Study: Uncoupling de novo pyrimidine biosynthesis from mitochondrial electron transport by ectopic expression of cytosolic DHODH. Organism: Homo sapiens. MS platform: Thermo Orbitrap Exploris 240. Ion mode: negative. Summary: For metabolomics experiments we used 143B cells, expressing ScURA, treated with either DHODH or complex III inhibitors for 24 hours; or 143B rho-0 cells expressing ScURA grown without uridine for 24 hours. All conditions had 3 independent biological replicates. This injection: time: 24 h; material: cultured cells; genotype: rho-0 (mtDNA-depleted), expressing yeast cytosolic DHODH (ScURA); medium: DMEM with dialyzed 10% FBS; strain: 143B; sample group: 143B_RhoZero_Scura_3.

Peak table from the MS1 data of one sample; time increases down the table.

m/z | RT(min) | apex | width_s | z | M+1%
84.009 | 15.90 | 1.6e5 | 27 | - | -
87.045 | 15.92 | 2.0e5 | 31 | - | -
410.850 | 15.92 | 1.4e5 | 8 | - | -
71.014 | 15.92 | 1.2e5 | 10 | - | -
94.993 | 15.93 | 2.0e5 | 36 | - | -
85.030 | 15.93 | 1.9e5 | 26 | - | -
91.040 | 15.93 | 1.2e5 | 7 | - | -
60.986 | 15.95 | 4.7e5 | 9 | - | -
106.041 | 15.95 | 3.4e5 | 7 | - | -
176.961 | 15.95 | 2.6e5 | 68 | - | -
109.041 | 15.95 | 1.8e5 | 7 | - | -
60.987 | 15.96 | 5.9e5 | 6 | - | -
608.804 | 15.96 | 2.5e5 | 23 | - | -
255.224 | 15.98 | 1.4e5 | 17 | - | -
78.959 | 15.99 | 2.8e5 | 7 | - | -
564.840 | 15.99 | 1.9e5 | 8 | - | -
213.150 | 15.99 | 1.4e5 | 5 | - | -
102.064 | 15.99 | 1.2e5 | 7 | - | -
394.884 | 16.02 | 7.7e5 | 79 | - | -
388.876 | 16.02 | 2.7e5 | 12 | - | -
271.228 | 16.02 | 1.6e5 | 19 | - | -
270.216 | 16.02 | 1.5e5 | 10 | - | -
78.959 | 16.04 | 4.0e5 | 7 | - | -
586.822 | 16.04 | 2.7e5 | 22 | - | -
86.025 | 16.04 | 1.8e5 | 13 | - | -
131.071 | 16.04 | 1.5e5 | 10 | - | -
146.025 | 16.04 | 1.1e5 | 11 | - | -
636.794 | 16.07 | 1.3e5 | 8 | - | -
162.982 | 16.07 | 1.2e5 | 16 | - | -
248.887 | 16.10 | 1.9e5 | 28 | - | -
128.997 | 16.10 | 1.7e5 | 17 | - | -
185.082 | 16.10 | 1.2e5 | 7 | - | -
106.041 | 16.13 | 5.6e5 | 5 | - | -
83.025 | 16.13 | 4.5e5 | 8 | - | -
82.030 | 16.13 | 2.0e5 | 18 | - | -
213.150 | 16.13 | 1.3e5 | 4 | - | -
256.918 | 16.13 | 1.1e5 | 10 | - | -
394.871 | 16.17 | 1.7e5 | 23 | - | -
157.087 | 16.17 | 1.5e5 | 24 | - | -
285.271 | 16.17 | 1.4e5 | 5 | - | -
199.000 | 16.18 | 1.6e5 | 34 | - | -
100.040 | 16.18 | 9.2e4 | 12 | - | -
184.961 | 16.21 | 2.1e5 | 24 | - | -
166.994 | 16.21 | 1.4e5 | 7 | - | -
249.885 | 16.23 | 2.6e5 | 45 | - | -
592.830 | 16.24 | 3.3e5 | 58 | - | -
768.794 | 16.24 | 2.0e5 | 31 | - | -
60.999 | 16.26 | 5.9e5 | 5 | - | -
570.848 | 16.29 | 6.9e5 | 73 | - | -
94.990 | 16.29 | 2.8e5 | 12 | - | -
116.929 | 16.29 | 2.0e5 | 12 | - | -
570.836 | 16.29 | 1.4e5 | 7 | - | -
117.019 | 16.30 | 2.4e5 | 31 | - | -
68.996 | 16.32 | 1.6e5 | 31 | - | -
143.108 | 16.32 | 1.1e5 | 22 | - | -
68.014 | 16.34 | 1.7e5 | 7 | - | -
85.030 | 16.35 | 2.1e5 | 36 | - | -
564.841 | 16.35 | 1.5e5 | 7 | - | -
270.907 | 16.35 | 1.4e5 | 6 | - | -
78.959 | 16.37 | 3.6e5 | 46 | - | -
93.001 | 16.37 | 1.0e5 | 8 | - | -
269.249 | 16.40 | 1.9e5 | 19 | - | -
185.155 | 16.40 | 1.6e5 | 9 | - | -
162.982 | 16.40 | 1.0e5 | 7 | - | -
193.108 | 16.40 | 8.7e4 | 10 | - | -
171.103 | 16.41 | 3.9e5 | 19 | - | -
647.839 | 16.41 | 1.8e5 | 18 | - | -
61.000 | 16.46 | 5.9e5 | 16 | - | -
166.054 | 16.46 | 4.6e5 | 42 | - | -
352.924 | 16.46 | 1.4e5 | 19 | - | -
213.150 | 16.46 | 1.1e5 | 6 | - | -
60.987 | 16.48 | 5.1e5 | 13 | - | -
281.249 | 16.48 | 3.2e5 | 19 | - | -
143.071 | 16.48 | 2.0e5 | 64 | - | -
165.041 | 16.48 | 1.5e5 | 14 | - | -
166.994 | 16.48 | 1.4e5 | 8 | - | -
61.005 | 16.49 | 2.1e5 | 22 | - | -
281.161 | 16.49 | 1.9e5 | 17 | - | -
60.982 | 16.49 | 1.6e5 | 5 | - | -
432.840 | 16.51 | 1.9e5 | 7 | - | -
396.860 | 16.51 | 1.8e5 | 39 | - | -
272.924 | 16.52 | 2.9e5 | 12 | - | -
116.929 | 16.54 | 8.5e5 | 6 | - | -
548.854 | 16.57 | 1.4e5 | 22 | - | -
293.176 | 16.57 | 1.2e5 | 8 | - | -
83.025 | 16.59 | 7.7e5 | 5 | - | -
106.041 | 16.59 | 5.4e5 | 6 | - | -
109.041 | 16.59 | 5.4e5 | 5 | - | -
234.936 | 16.59 | 2.9e5 | 16 | - | -
82.030 | 16.59 | 2.5e5 | 13 | - | -
175.960 | 16.59 | 2.4e5 | 12 | - | -
185.118 | 16.59 | 2.2e5 | 39 | - | -
230.914 | 16.60 | 2.9e5 | 24 | - | -
410.849 | 16.60 | 2.0e5 | 42 | - | -
213.186 | 16.62 | 1.4e5 | 18 | - | -
116.929 | 16.63 | 1.1e6 | 5 | - | -
248.887 | 16.65 | 2.1e5 | 16 | - | -
87.045 | 16.65 | 2.0e5 | 44 | - | -
428.822 | 16.65 | 1.9e5 | 19 | - | -
131.071 | 16.65 | 1.7e5 | 22 | - | -
271.228 | 16.65 | 1.3e5 | 6 | - | -
213.150 | 16.65 | 1.3e5 | 8 | - | -
548.866 | 16.68 | 1.2e6 | 66 | - | -
372.890 | 16.68 | 1.9e5 | 62 | - | -
98.967 | 16.68 | 1.8e5 | 48 | - | -
526.884 | 16.69 | 9.9e5 | 62 | - | -
60.999 | 16.69 | 5.7e5 | 10 | - | -
216.925 | 16.69 | 2.6e5 | 69 | - | -
68.996 | 16.69 | 1.3e5 | 9 | - | -
724.830 | 16.71 | 3.3e5 | 50 | - | -
185.155 | 16.71 | 1.8e5 | 15 | - | -
550.842 | 16.73 | 1.5e5 | 11 | - | -
570.836 | 16.73 | 1.5e5 | 6 | - | -
285.271 | 16.74 | 1.4e5 | 10 | - | -
86.025 | 16.76 | 9.3e4 | 6 | - | -
226.864 | 16.77 | 3.8e5 | 10 | - | -
199.134 | 16.77 | 2.0e5 | 37 | - | -
735.821 | 16.77 | 1.1e5 | 7 | - | -
388.876 | 16.77 | 1.1e5 | 4 | - | -
214.937 | 16.79 | 4.2e5 | 25 | - | -
746.812 | 16.79 | 3.4e5 | 33 | - | -
84.009 | 16.79 | 1.3e5 | 27 | - | -
191.020 | 16.80 | 3.1e5 | 5 | - | -
199.000 | 16.80 | 1.2e5 | 16 | - | -
702.848 | 16.82 | 1.6e5 | 19 | - | -
293.176 | 16.82 | 1.3e5 | 17 | - | -
102.056 | 16.82 | 1.3e5 | 12 | - | -
768.794 | 16.84 | 1.6e5 | 18 | - | -
272.933 | 16.84 | 1.0e5 | 6 | - | -
60.986 | 16.85 | 6.7e5 | 11 | - | -
61.002 | 16.85 | 2.3e5 | 39 | - | -
213.150 | 16.85 | 1.6e5 | 8 | - | -
248.887 | 16.85 | 1.5e5 | 30 | - | -
161.046 | 16.85 | 1.1e5 | 7 | - | -
374.878 | 16.87 | 2.5e5 | 63 | - | -
285.271 | 16.87 | 1.6e5 | 7 | - | -
80.965 | 16.88 | 3.8e5 | 22 | - | -
271.228 | 16.88 | 1.3e5 | 9 | - | -
85.030 | 16.90 | 2.0e5 | 46 | - | -
184.961 | 16.90 | 1.8e5 | 28 | - | -
128.997 | 16.90 | 1.7e5 | 51 | - | -
351.923 | 16.90 | 1.4e5 | 23 | - | -
61.000 | 16.91 | 4.4e5 | 13 | - | -
146.025 | 16.93 | 1.3e5 | 10 | - | -
116.929 | 16.95 | 8.7e5 | 6 | - | -
84.009 | 16.95 | 1.2e5 | 8 | - | -
254.929 | 16.95 | 1.1e5 | 6 | - | -
78.959 | 16.96 | 3.1e5 | 19 | - | -
550.842 | 16.96 | 1.5e5 | 7 | - | -
428.822 | 16.96 | 1.4e5 | 9 | - | -
90.971 | 16.98 | 2.6e5 | 26 | - | -
90.934 | 16.98 | 8.8e4 | 12 | - | -
185.155 | 16.99 | 1.6e5 | 11 | - | -
570.836 | 16.99 | 1.4e5 | 7 | - | -
143.108 | 16.99 | 1.1e5 | 11 | - | -
162.982 | 16.99 | 8.9e4 | 8 | - | -
109.041 | 17.01 | 3.3e5 | 8 | - | -
94.993 | 17.02 | 2.6e5 | 15 | - | -
131.035 | 17.02 | 1.4e5 | 7 | - | -
83.025 | 17.04 | 4.7e5 | 8 | - | -
106.041 | 17.04 | 3.5e5 | 9 | - | -
68.014 | 17.04 | 2.7e5 | 8 | - | -
548.854 | 17.07 | 1.5e5 | 27 | - | -
74.025 | 17.10 | 2.4e5 | 123 | - | -
428.822 | 17.10 | 1.3e5 | 8 | - | -
68.996 | 17.12 | 2.1e5 | 15 | - | -
430.993 | 17.12 | 1.6e5 | 26 | - | -
131.071 | 17.12 | 1.4e5 | 8 | - | -
213.186 | 17.12 | 1.3e5 | 14 | - | -
234.923 | 17.13 | 2.6e5 | 22 | - | -
237.134 | 17.13 | 2.4e5 | 25 | - | -
143.071 | 17.13 | 2.0e5 | 55 | - | -
406.839 | 17.13 | 1.1e5 | 15 | - | -
83.025 | 17.15 | 5.4e5 | 8 | - | -
157.123 | 17.15 | 2.3e5 | 21 | - | -
82.030 | 17.15 | 1.8e5 | 28 | - | -
212.913 | 17.15 | 1.6e5 | 13 | - | -
257.240 | 17.16 | 3.4e5 | 34 | - | -
157.087 | 17.16 | 2.3e5 | 9 | - | -
281.161 | 17.16 | 1.6e5 | 13 | - | -
256.240 | 17.18 | 1.5e5 | 7 | - | -
116.929 | 17.20 | 7.0e5 | 4 | - | -
60.975 | 17.20 | 1.2e5 | 7 | - | -
438.848 | 17.21 | 1.7e5 | 9 | - | -
416.866 | 17.23 | 4.7e5 | 12 | - | -
93.001 | 17.23 | 1.3e5 | 8 | - | -
60.969 | 17.23 | 1.2e5 | 10 | - | -
61.012 | 17.23 | 1.2e5 | 5 | - | -
60.987 | 17.24 | 6.9e5 | 8 | - | -
94.993 | 17.26 | 1.4e5 | 11 | - | -
165.041 | 17.26 | 1.3e5 | 7 | - | -
184.961 | 17.27 | 1.7e5 | 7 | - | -
270.215 | 17.29 | 1.2e5 | 8 | - | -
226.864 | 17.30 | 4.0e5 | 9 | - | -
106.041 | 17.30 | 3.1e5 | 7 | - | -
394.872 | 17.32 | 1.5e5 | 12 | - | -
285.271 | 17.32 | 1.4e5 | 16 | - | -
256.918 | 17.34 | 1.9e5 | 17 | - | -
614.813 | 17.35 | 1.5e5 | 16 | - | -
60.987 | 17.38 | 6.0e5 | 8 | - | -
194.906 | 17.40 | 1.8e5 | 5 | - | -
60.991 | 17.41 | 7.5e5 | 6 | - | -
293.176 | 17.41 | 1.6e5 | 14 | - | -
297.244 | 17.45 | 2.6e5 | 64 | - | -
68.996 | 17.46 | 1.7e5 | 11 | - | -
269.249 | 17.48 | 2.6e5 | 30 | - | -
248.887 | 17.51 | 1.4e5 | 11 | - | -
94.993 | 17.52 | 1.8e5 | 9 | - | -
256.918 | 17.52 | 1.3e5 | 15 | - | -
185.118 | 17.54 | 2.5e5 | 67 | - | -
157.087 | 17.54 | 2.4e5 | 22 | - | -
241.217 | 17.55 | 3.2e5 | 33 | - | -
87.045 | 17.57 | 1.9e5 | 19 | - | -
199.134 | 17.57 | 1.6e5 | 12 | - | -
71.014 | 17.59 | 1.7e5 | 7 | - | -
165.041 | 17.60 | 1.5e5 | 16 | - | -
90.934 | 17.60 | 9.8e4 | 5 | - | -
60.999 | 17.63 | 4.6e5 | 12 | - | -
235.121 | 17.63 | 3.8e5 | 31 | - | -
166.054 | 17.66 | 5.9e5 | 35 | - | -
60.991 | 17.68 | 9.3e5 | 7 | - | -
89.043 | 17.68 | 1.9e5 | 18 | - | -
146.025 | 17.69 | 1.4e5 | 6 | - | -
293.176 | 17.73 | 1.8e5 | 7 | - | -
94.993 | 17.73 | 1.4e5 | 11 | - | -
60.986 | 17.74 | 5.9e5 | 9 | - | -
156.946 | 17.79 | 5.0e5 | 6 | - | -
226.864 | 17.80 | 4.1e5 | 7 | - | -
157.087 | 17.80 | 2.1e5 | 21 | - | -
298.906 | 17.80 | 1.3e5 | 12 | - | -
213.186 | 17.80 | 1.2e5 | 8 | - | -
184.968 | 17.80 | 1.1e5 | 8 | - | -
60.986 | 17.84 | 5.9e5 | 8 | - | -
96.009 | 17.84 | 1.8e5 | 7 | - | -
212.913 | 17.84 | 1.5e5 | 11 | - | -
166.994 | 17.85 | 1.3e5 | 6 | - | -
116.928 | 17.87 | 9.3e5 | 4 | - | -
171.139 | 17.87 | 4.2e5 | 7 | - | -
96.970 | 17.88 | 5.7e5 | 110 | - | -
256.918 | 17.88 | 1.2e5 | 8 | - | -
93.001 | 17.88 | 1.2e5 | 14 | - | -
194.906 | 17.90 | 6.5e5 | 7 | - | -
117.019 | 17.90 | 2.5e5 | 47 | - | -
115.076 | 17.93 | 2.1e5 | 8 | - | -
165.041 | 17.94 | 1.6e5 | 9 | - | -
281.249 | 17.96 | 2.6e5 | 19 | - | -
84.009 | 17.96 | 2.5e5 | 25 | - | -
271.228 | 17.96 | 2.0e5 | 9 | - | -
60.009 | 17.98 | 4.9e5 | 32 | - | -
226.864 | 17.98 | 4.6e5 | 9 | - | -
129.056 | 17.98 | 2.6e5 | 15 | - | -
438.848 | 17.99 | 1.9e5 | 8 | - | -
96.009 | 18.01 | 1.1e5 | 5 | - | -
131.071 | 18.02 | 1.3e5 | 5 | - | -
205.160 | 18.04 | 5.7e5 | 19 | - | -
258.913 | 18.04 | 5.1e5 | 66 | - | -
206.163 | 18.04 | 1.7e5 | 6 | - | -
221.155 | 18.06 | 2.3e5 | 25 | - | -
90.971 | 18.13 | 2.0e5 | 11 | - | -
143.071 | 18.13 | 1.8e5 | 10 | - | -
162.982 | 18.13 | 1.3e5 | 9 | - | -
128.997 | 18.15 | 2.8e5 | 29 | - | -
156.946 | 18.17 | 2.9e5 | 22 | - | -
89.043 | 18.18 | 1.7e5 | 17 | - | -
146.966 | 18.18 | 1.2e5 | 11 | - | -
196.939 | 18.20 | 9.5e5 | 23 | - | -
364.877 | 18.20 | 2.0e5 | 31 | - | -
204.913 | 18.20 | 1.2e5 | 15 | - | -
116.929 | 18.21 | 5.6e5 | 6 | - | -
162.960 | 18.21 | 4.1e5 | 25 | - | -
74.025 | 18.21 | 1.8e5 | 28 | - | -
334.896 | 18.31 | 2.2e5 | 16 | - | -
206.047 | 18.31 | 1.5e5 | 5 | - | -
117.019 | 18.32 | 3.2e5 | 13 | - | -
61.005 | 18.32 | 2.3e5 | 24 | - | -
87.045 | 18.32 | 1.9e5 | 12 | - | -
60.999 | 18.34 | 5.2e5 | 12 | - | -
60.990 | 18.34 | 4.9e5 | 10 | - | -
100.986 | 18.34 | 3.4e5 | 41 | - | -
269.249 | 18.34 | 1.7e5 | 20 | - | -
131.071 | 18.34 | 1.7e5 | 11 | - | -
91.022 | 18.36 | 7.3e5 | 147 | - | -
61.006 | 18.36 | 1.9e5 | 13 | - | -
60.986 | 18.37 | 7.0e5 | 5 | - | -
281.249 | 18.37 | 2.7e5 | 42 | - | -
165.041 | 18.37 | 2.6e5 | 17 | - | -
204.913 | 18.37 | 1.5e5 | 7 | - | -
89.043 | 18.42 | 1.5e5 | 15 | - | -
146.966 | 18.45 | 1.5e5 | 8 | - | -
298.905 | 18.47 | 1.6e5 | 12 | - | -
281.161 | 18.48 | 2.0e5 | 21 | - | -
61.000 | 18.51 | 6.5e5 | 5 | - | -
87.045 | 18.51 | 1.4e5 | 10 | - | -
224.916 | 18.56 | 1.9e5 | 7 | - | -
60.976 | 18.58 | 1.3e5 | 10 | - | -
61.000 | 18.59 | 6.4e5 | 13 | - | -
310.878 | 18.59 | 2.0e5 | 21 | - | -
60.986 | 18.62 | 5.6e5 | 15 | - | -
226.864 | 18.64 | 5.0e5 | 33 | - | -
244.906 | 18.66 | 2.8e5 | 50 | - | -
60.999 | 18.69 | 5.3e5 | 11 | - | -
184.968 | 18.69 | 1.6e5 | 13 | - | -
185.155 | 18.69 | 1.4e5 | 12 | - | -
297.244 | 18.71 | 2.6e5 | 9 | - | -
400.867 | 18.71 | 1.4e5 | 5 | - | -
157.087 | 18.72 | 2.8e5 | 6 | - | -
199.000 | 18.72 | 2.3e5 | 83 | - | -
206.047 | 18.72 | 2.1e5 | 13 | - | -
224.166 | 18.74 | 3.0e5 | 10 | - | -
255.237 | 18.74 | 2.1e5 | 7 | - | -
162.960 | 18.75 | 6.5e5 | 66 | - | -
312.914 | 18.78 | 2.2e5 | 29 | - | -
185.118 | 18.78 | 2.1e5 | 12 | - | -
87.009 | 18.78 | 2.1e5 | 30 | - | -
60.986 | 18.83 | 5.6e5 | 9 | - | -
290.029 | 18.83 | 1.6e5 | 6 | - | -
85.030 | 18.86 | 2.0e5 | 26 | - | -
205.160 | 18.88 | 2.3e5 | 17 | - | -
169.098 | 18.88 | 2.1e5 | 7 | - | -
165.041 | 18.91 | 2.0e5 | 22 | - | -
61.000 | 18.93 | 6.7e5 | 11 | - | -
199.170 | 18.93 | 4.8e5 | 26 | - | -
140.978 | 18.94 | 2.5e5 | 61 | - | -
89.043 | 18.96 | 1.1e5 | 9 | - | -
129.056 | 18.98 | 2.6e5 | 70 | - | -
116.929 | 18.99 | 1.8e5 | 11 | - | -
74.025 | 19.01 | 1.8e5 | 15 | - | -
268.924 | 19.02 | 2.5e5 | 11 | - | -
157.087 | 19.02 | 1.7e5 | 14 | - | -
60.991 | 19.04 | 1.0e6 | 6 | - | -
60.991 | 19.06 | 1.1e6 | 6 | - | -
84.009 | 19.06 | 2.9e5 | 8 | - | -
269.249 | 19.06 | 1.9e5 | 32 | - | -
294.904 | 19.07 | 2.8e5 | 32 | - | -
85.029 | 19.07 | 1.9e5 | 11 | - | -
310.877 | 19.09 | 2.0e5 | 8 | - | -
400.867 | 19.12 | 2.5e5 | 44 | - | -
89.043 | 19.19 | 2.1e5 | 12 | - | -
140.978 | 19.22 | 2.4e5 | 10 | - | -
60.995 | 19.27 | 1.0e6 | 6 | - | -
290.029 | 19.27 | 1.8e5 | 17 | - | -
185.118 | 19.27 | 1.8e5 | 9 | - | -
312.011 | 19.28 | 3.3e5 | 32 | - | -
226.862 | 19.30 | 5.5e5 | 34 | - | -
60.986 | 19.33 | 5.8e5 | 19 | - | -
165.041 | 19.33 | 2.2e5 | 11 | - | -
184.968 | 19.33 | 1.8e5 | 19 | - | -
60.009 | 19.35 | 3.5e5 | 27 | - | -
143.108 | 19.35 | 2.0e5 | 10 | - | -
60.999 | 19.36 | 6.6e5 | 8 | - | -
205.160 | 19.41 | 2.6e5 | 7 | - | -
117.019 | 19.43 | 2.5e5 | 49 | - | -
204.913 | 19.44 | 2.4e5 | 41 | - | -
143.071 | 19.46 | 1.9e5 | 5 | - | -
310.878 | 19.46 | 1.8e5 | 17 | - | -
128.997 | 19.48 | 3.1e5 | 17 | - | -
87.045 | 19.48 | 1.8e5 | 15 | - | -
312.914 | 19.51 | 2.2e5 | 20 | - | -
213.150 | 19.51 | 1.4e5 | 8 | - | -
89.043 | 19.52 | 1.9e5 | 8 | - | -
271.228 | 19.52 | 1.1e5 | 8 | - | -
269.249 | 19.54 | 1.6e5 | 13 | - | -
228.932 | 19.57 | 7.8e5 | 97 | - | -
60.987 | 19.59 | 6.2e5 | 5 | - | -
61.000 | 19.61 | 6.3e5 | 9 | - | -
206.950 | 19.61 | 2.6e5 | 25 | - | -
185.118 | 19.62 | 1.6e5 | 5 | - | -
268.924 | 19.62 | 1.4e5 | 14 | - | -
174.957 | 19.64 | 1.6e5 | 17 | - | -
294.904 | 19.65 | 1.8e5 | 6 | - | -
162.982 | 19.65 | 1.7e5 | 15 | - | -
74.025 | 19.67 | 1.3e5 | 5 | - | -
281.249 | 19.70 | 2.5e5 | 43 | - | -
115.077 | 19.74 | 1.9e5 | 6 | - | -
129.056 | 19.75 | 1.9e5 | 5 | - | -
293.176 | 19.77 | 2.9e5 | 25 | - | -
310.878 | 19.78 | 1.9e5 | 8 | - | -
117.019 | 19.82 | 2.5e5 | 42 | - | -
89.043 | 19.82 | 1.3e5 | 7 | - | -
206.047 | 19.83 | 2.6e5 | 20 | - | -
199.000 | 19.83 | 2.6e5 | 11 | - | -
206.950 | 19.83 | 1.9e5 | 10 | - | -
226.863 | 19.85 | 5.5e5 | 55 | - | -
271.228 | 19.85 | 2.4e5 | 18 | - | -
185.154 | 19.85 | 2.3e5 | 12 | - | -
64.001 | 19.85 | 1.5e5 | 7 | - | -
294.904 | 19.86 | 1.5e5 | 8 | - | -
188.939 | 19.88 | 3.5e5 | 37 | - | -
169.098 | 19.88 | 1.3e5 | 10 | - | -
60.986 | 19.90 | 7.3e5 | 5 | - | -
87.009 | 19.90 | 1.6e5 | 16 | - | -
185.118 | 19.93 | 1.6e5 | 7 | - | -
237.134 | 19.95 | 2.0e5 | 21 | - | -
255.237 | 19.96 | 2.3e5 | 12 | - | -
140.978 | 19.99 | 2.5e5 | 31 | - | -
206.950 | 20.01 | 1.9e5 | 6 | - | -
87.045 | 20.01 | 1.8e5 | 21 | - | -
112.986 | 20.03 | 1.0e6 | 215 | - | -
60.009 | 20.03 | 2.4e5 | 14 | - | -
199.000 | 20.03 | 1.8e5 | 9 | - | -
